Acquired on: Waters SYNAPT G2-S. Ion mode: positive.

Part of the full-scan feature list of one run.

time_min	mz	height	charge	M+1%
10.55	898.793	3.6e2	-	-
10.55	820.627	2.8e2	-	-
10.57	434.361	5.5e2	-	-
10.57	776.617	4.6e2	1	75
10.57	865.681	4.2e2	-	-
10.57	831.578	4.1e2	-	-
10.57	689.534	3.9e2	-	-
10.57	148.088	3.2e2	-	-
10.57	719.511	3.1e2	-	-
10.57	618.568	3.0e2	-	-
10.57	144.983	2.9e2	-	-
10.57	840.654	2.8e2	-	-
10.57	450.335	2.7e2	-	-
10.57	875.609	2.6e2	-	-
10.57	759.549	2.4e2	-	-
10.57	545.462	2.3e2	-	-
10.58	684.563	1.5e3	1	37
10.58	891.581	1.0e3	1	41
10.58	857.698	9.3e2	-	-
10.58	388.393	5.0e2	-	-
10.58	769.711	3.6e2	-	-
10.58	777.547	3.5e2	-	-
10.58	729.604	3.2e2	-	-
10.58	676.518	2.7e2	-	-
10.58	846.706	2.5e2	-	-
10.58	535.472	2.1e2	-	-
10.60	848.553	7.2e2	1	45
10.60	638.573	4.1e2	-	-
10.60	705.548	3.9e2	-	-
10.60	603.536	3.8e2	-	-
10.60	892.674	3.8e2	-	-
10.60	814.638	3.7e2	-	-
10.60	556.441	3.4e2	-	-
10.60	612.643	3.3e2	-	-
10.62	847.553	1.6e3	1	24
10.62	640.536	1.0e3	-	-
10.62	787.559	8.6e2	-	-
10.62	395.205	5.4e2	-	-
10.62	187.145	4.0e2	-	-
10.62	870.708	3.7e2	-	-
10.62	172.095	2.9e2	-	-
10.62	731.581	2.4e2	-	-
10.62	839.291	1.9e2	-	-
10.63	793.599	7.4e2	1	56
10.63	831.671	7.1e2	-	-
10.63	818.615	4.4e2	-	-
10.63	312.362	3.4e2	-	-
10.63	468.388	3.3e2	-	-
10.63	765.571	2.8e2	-	-
10.63	638.468	2.1e2	-	-
10.65	832.687	6.8e2	-	-
10.65	844.696	6.1e2	-	-
10.65	517.333	5.1e2	-	-
10.65	550.418	4.4e2	-	-
10.65	720.521	4.0e2	-	-
10.65	383.318	3.9e2	-	-
10.65	614.484	3.9e2	-	-
10.65	831.651	3.2e2	-	-
10.65	369.348	3.1e2	-	-
10.65	523.599	2.9e2	-	-
10.65	1009.801	2.1e2	-	-
10.67	471.288	1.4e3	1	25
10.67	447.404	1.1e3	-	-
10.67	864.680	6.0e2	-	-
10.67	843.666	5.9e2	-	-
10.67	721.538	5.0e2	-	-
10.67	819.670	4.9e2	-	-
10.67	815.638	4.8e2	-	-
10.67	594.456	3.8e2	-	-
10.67	773.661	3.1e2	-	-
10.67	194.117	3.0e2	-	-
10.67	677.480	2.6e2	-	-
10.67	165.114	2.2e2	-	-
10.67	233.077	2.2e2	-	-
10.67	716.550	2.1e2	-	-
10.69	455.313	1.2e3	-	-
10.69	827.705	6.5e2	-	-
10.69	845.705	5.8e2	-	-
10.69	788.567	5.8e2	-	-
10.69	626.977	4.4e2	-	-
10.69	836.780	4.1e2	-	-
10.69	236.169	3.9e2	-	-
10.69	721.551	3.5e2	-	-
10.69	540.380	3.0e2	-	-
10.69	722.557	3.0e2	-	-
10.69	846.673	2.5e2	-	-
10.69	605.388	2.5e2	-	-
10.70	471.323	8.8e2	-	-
10.70	780.705	7.6e2	-	-
10.70	691.492	6.9e2	-	-
10.70	455.351	6.2e2	-	-
10.70	670.563	4.8e2	-	-
10.70	717.561	4.5e2	-	-
10.70	732.499	3.9e2	-	-
10.70	731.520	3.8e2	-	-
10.70	1034.810	3.1e2	-	-
10.70	953.730	2.6e2	-	-
10.70	640.492	2.5e2	-	-
10.70	878.655	2.1e2	-	-
10.72	743.526	1.3e3	1	48
10.72	621.450	1.2e3	1	44
10.72	830.667	5.7e2	-	-
10.72	921.743	4.6e2	-	-
10.72	600.519	4.2e2	-	-
10.72	833.685	2.7e2	-	-
10.72	705.532	2.4e2	-	-
10.72	876.703	2.2e2	-	-
10.74	843.692	1.1e3	-	-
10.74	605.478	7.0e2	-	-
10.74	733.513	5.1e2	-	-
10.74	870.730	4.9e2	1	71
10.74	301.075	3.8e2	-	-
10.74	700.520	3.6e2	-	-
10.74	594.374	3.5e2	-	-
10.74	846.693	3.3e2	-	-
10.74	702.537	2.8e2	-	-
10.74	307.115	2.6e2	-	-
10.74	863.789	2.3e2	-	-
10.74	877.731	2.1e2	-	-
10.75	843.682	1.2e3	1	78
10.75	700.573	6.4e2	-	-
10.75	790.639	5.3e2	-	-
10.75	509.456	4.4e2	-	-
10.75	740.675	4.0e2	-	-
10.75	839.620	3.2e2	-	-
10.75	769.712	3.1e2	-	-
10.75	785.657	2.6e2	-	-
10.75	721.500	2.3e2	-	-
10.78	782.720	7.5e2	-	-
10.78	537.488	7.0e2	1	48
10.78	395.207	5.2e2	-	-
10.78	839.653	5.2e2	-	-
10.78	837.773	5.1e2	-	-
10.78	825.690	4.6e2	-	-
10.78	545.458	4.5e2	-	-
10.78	677.515	4.2e2	-	-
10.78	672.531	3.8e2	-	-
10.78	901.807	3.7e2	-	-
10.78	870.695	3.6e2	-	-
10.78	633.502	3.3e2	-	-
10.78	754.691	3.0e2	-	-
10.78	892.677	2.5e2	-	-
10.78	904.735	2.5e2	-	-
10.78	879.731	2.5e2	-	-
10.78	490.214	2.4e2	-	-
10.78	517.430	2.3e2	-	-
10.78	709.508	2.1e2	-	-
10.80	650.519	1.6e3	1	41
10.80	542.566	7.8e2	-	-
10.80	533.310	7.6e2	-	-
10.80	920.736	7.5e2	-	-
10.80	661.462	6.2e2	-	-
10.80	833.240	5.0e2	-	-
10.80	658.509	4.5e2	-	-
10.80	794.603	4.5e2	-	-
10.80	675.516	4.2e2	-	-
10.80	228.204	3.4e2	-	-
10.80	571.456	3.0e2	-	-
10.80	308.208	2.5e2	-	-
10.82	884.669	1.7e3	1	55
10.82	677.440	1.6e3	-	-
10.82	716.480	1.1e3	1	40
10.82	682.514	1.0e3	-	-
10.82	747.555	7.3e2	1	68
10.82	814.587	5.4e2	-	-
10.82	803.662	5.0e2	-	-
10.82	795.726	4.8e2	-	-
10.82	656.497	4.6e2	-	-
10.82	883.715	4.5e2	-	-
10.82	673.455	4.4e2	-	-
10.82	539.357	4.2e2	-	-
10.82	877.652	3.9e2	-	-
10.82	677.505	3.7e2	-	-
10.82	710.590	3.3e2	-	-
10.82	565.519	3.2e2	-	-
10.82	828.713	3.1e2	-	-
10.82	894.700	3.0e2	-	-
10.82	195.123	3.0e2	-	-
10.82	774.607	2.8e2	-	-
10.82	540.448	2.2e2	-	-
10.82	673.496	2.1e2	-	-
10.83	703.453	1.3e3	-	-
10.83	687.481	7.1e2	-	-
10.83	787.620	4.2e2	1	79
10.83	908.698	4.0e2	-	-
10.83	905.686	3.9e2	1	53
10.83	649.479	3.0e2	-	-
10.83	637.472	2.8e2	-	-
10.83	758.576	2.0e2	-	-
10.85	522.470	7.2e2	-	-
10.85	258.279	6.5e2	-	-
10.85	818.677	6.3e2	-	-
10.85	395.168	6.2e2	-	-
10.85	870.742	5.5e2	-	-
10.85	689.529	4.4e2	-	-
10.85	399.251	3.4e2	-	-
10.85	482.405	3.2e2	-	-
10.85	703.440	3.1e2	-	-
10.85	868.690	3.0e2	-	-
10.85	368.424	2.5e2	-	-
10.85	125.083	2.2e2	-	-
10.87	689.477	7.3e2	-	-
10.87	857.683	4.6e2	-	-
10.87	920.699	4.4e2	-	-
10.87	705.538	3.5e2	-	-
10.87	773.617	3.5e2	-	-
10.87	593.445	3.2e2	-	-
10.87	165.114	2.5e2	-	-
10.89	705.505	6.7e2	-	-
10.89	627.423	6.4e2	-	-
10.89	557.407	4.9e2	-	-
10.89	964.764	4.4e2	1	56
10.89	534.312	3.2e2	-	-
10.89	998.772	2.7e2	-	-
10.89	707.506	2.0e2	-	-
10.89	228.201	1.9e2	-	-
10.89	551.371	1.8e2	-	-
10.90	665.387	5.4e2	-	-
10.90	668.617	4.4e2	-	-
10.90	598.627	4.0e2	-	-
10.90	151.097	3.6e2	-	-
10.90	728.590	2.9e2	-	-
10.90	690.530	2.7e2	-	-
10.90	777.539	2.7e2	-	-
10.90	745.594	2.6e2	-	-
10.90	803.611	2.6e2	-	-
10.90	236.166	2.4e2	-	-
10.90	818.619	2.1e2	-	-
10.92	611.448	6.1e2	-	-
10.92	606.491	3.7e2	-	-
10.92	722.547	2.4e2	-	-
10.92	840.710	2.2e2	-	-
10.94	537.536	6.2e2	-	-
10.94	990.782	5.3e2	-	-
10.94	744.545	4.3e2	-	-
10.94	853.719	4.2e2	-	-
10.94	430.242	4.1e2	-	-
10.94	537.392	4.0e2	-	-
10.94	552.505	3.9e2	-	-
10.94	850.783	3.8e2	-	-
10.94	827.693	3.6e2	-	-
10.94	954.741	3.6e2	-	-
10.94	230.140	3.4e2	-	-
10.94	187.146	3.4e2	-	-
10.94	312.362	3.4e2	-	-
10.94	863.634	3.2e2	-	-
10.94	788.893	2.6e2	-	-
10.95	796.607	8.9e2	-	-
10.95	575.492	6.4e2	-	-
10.95	559.516	5.7e2	1	47
10.95	553.368	4.8e2	-	-
10.95	834.758	4.2e2	-	-
10.95	799.674	3.7e2	-	-
10.95	166.098	3.5e2	-	-
10.95	905.677	3.5e2	-	-
10.95	745.632	2.9e2	-	-
10.95	600.467	2.0e2	-	-
10.97	720.527	5.6e2	-	-
10.97	920.746	4.5e2	-	-
10.97	402.360	4.4e2	-	-
10.97	627.432	4.0e2	-	-
10.97	802.695	3.8e2	-	-
10.97	539.363	3.8e2	-	-
10.97	826.709	2.4e2	-	-
10.99	489.289	6.6e2	-	-
10.99	864.678	5.0e2	-	-
10.99	914.676	4.4e2	-	-
10.99	614.485	4.0e2	-	-
10.99	677.471	4.0e2	-	-
10.99	583.407	3.9e2	-	-
10.99	666.013	3.4e2	-	-
10.99	734.577	2.6e2	-	-
11.01	697.649	9.5e2	-	-
11.01	217.105	4.4e2	-	-
11.01	626.659	4.1e2	-	-
11.01	1023.788	3.2e2	-	-
11.01	996.757	3.1e2	-	-
11.01	773.662	3.1e2	-	-
11.01	821.646	2.9e2	-	-
11.01	484.253	2.7e2	-	-
11.01	875.694	2.4e2	-	-
11.02	898.780	8.4e2	-	-
11.02	447.347	6.9e2	-	-
11.02	893.699	5.3e2	-	-
11.02	874.791	5.1e2	-	-
11.02	780.709	5.0e2	-	-
11.02	703.547	4.1e2	-	-
11.02	922.734	4.1e2	-	-
11.02	841.728	3.9e2	-	-
11.02	684.576	3.7e2	-	-
11.02	691.484	3.5e2	-	-
11.02	809.571	3.4e2	-	-
11.02	709.413	2.9e2	-	-
11.02	747.591	2.8e2	-	-
11.05	817.666	1.3e3	-	-
11.05	731.488	1.2e3	1	39
11.05	815.650	1.2e3	-	-
11.05	841.666	9.8e2	-	-
11.05	722.507	9.3e2	-	-
11.05	811.755	8.0e2	-	-
11.05	836.767	7.6e2	-	-
11.05	823.756	7.0e2	-	-
11.05	874.781	6.9e2	-	-
11.05	900.795	6.1e2	-	-
11.05	872.770	6.0e2	-	-
11.05	827.643	5.9e2	-	-
11.05	550.414	5.7e2	-	-
11.05	789.624	5.6e2	-	-
11.05	801.627	5.0e2	-	-
11.05	754.691	4.9e2	-	-
11.05	594.369	4.8e2	-	-
11.05	846.752	4.6e2	-	-
11.05	828.658	4.3e2	-	-
11.05	815.699	3.7e2	-	-
11.05	821.735	3.5e2	-	-
11.05	817.623	3.3e2	-	-
11.05	575.501	3.3e2	-	-
11.05	638.395	3.2e2	-	-
11.05	311.295	3.2e2	-	-
11.05	825.691	3.2e2	-	-
11.05	810.581	3.1e2	-	-
11.05	577.516	3.0e2	-	-
11.05	532.470	3.0e2	-	-
11.05	451.174	2.9e2	-	-
11.05	896.768	2.7e2	-	-
11.05	881.694	2.4e2	-	-
11.05	825.614	2.3e2	-	-
11.07	680.480	1.3e3	1	50
11.07	551.328	1.1e3	1	41
11.07	495.265	8.0e2	-	-
11.07	895.711	6.6e2	-	-
11.07	708.511	6.0e2	1	49
11.07	892.673	4.0e2	-	-
11.07	694.500	3.9e2	-	-
11.07	548.444	3.1e2	-	-
11.07	495.440	2.8e2	-	-
11.09	721.505	1.2e3	1	48
11.09	1147.748	7.7e2	1	43
11.09	439.200	6.6e2	-	-
11.09	1131.773	6.5e2	1	105
11.09	733.522	5.9e2	-	-
11.09	868.641	3.0e2	-	-
11.09	812.694	2.2e2	-	-
11.10	869.707	7.7e2	-	-
11.10	855.682	7.3e2	-	-
11.10	539.378	6.0e2	-	-
11.10	736.546	5.5e2	-	-
11.10	533.313	5.5e2	-	-
11.10	719.529	5.0e2	-	-
11.10	709.516	4.7e2	-	-
11.10	640.586	3.9e2	-	-
11.10	759.505	3.8e2	-	-
11.10	511.357	3.7e2	-	-
11.10	816.623	3.7e2	-	-
11.10	194.118	3.2e2	-	-
11.10	527.247	3.2e2	-	-
11.10	681.495	3.1e2	-	-
11.10	839.707	3.0e2	-	-
11.10	753.437	2.2e2	-	-
11.12	921.721	5.5e2	-	-
11.12	473.307	5.3e2	-	-
11.12	402.356	4.6e2	-	-
11.12	556.444	4.3e2	-	-
11.12	870.738	4.1e2	-	-
11.12	215.126	4.0e2	-	-
11.12	482.403	3.4e2	-	-
11.12	506.187	2.8e2	-	-
11.12	649.414	2.7e2	-	-
11.12	788.681	2.5e2	-	-
11.14	792.581	5.4e2	-	-
11.14	827.656	4.8e2	-	-
11.14	740.639	3.7e2	-	-
11.14	407.335	3.5e2	-	-
11.14	712.605	3.3e2	-	-
11.14	228.203	2.6e2	-	-
11.14	575.100	1.9e2	-	-
11.15	869.697	1.1e3	-	-
11.15	870.748	4.3e2	-	-
11.15	818.603	3.6e2	-	-
11.15	839.287	3.1e2	-	-
11.15	468.390	3.0e2	-	-
11.17	464.350	1.3e3	-	-
11.17	448.377	1.1e3	-	-
11.17	817.653	7.0e2	-	-
11.17	734.536	4.3e2	-	-
11.17	368.424	4.1e2	-	-
11.17	901.803	3.6e2	-	-
11.17	649.479	3.3e2	-	-
11.17	689.473	2.9e2	-	-
11.17	911.720	2.4e2	-	-
11.19	580.511	5.1e2	-	-
11.19	814.639	4.6e2	-	-
11.19	570.458	3.7e2	-	-
11.19	811.678	3.2e2	-	-
11.21	465.336	6.7e2	-	-
11.21	899.781	5.4e2	-	-
11.21	683.514	4.0e2	-	-
11.21	512.416	3.8e2	-	-
11.21	759.565	3.6e2	-	-
11.21	746.598	3.5e2	-	-
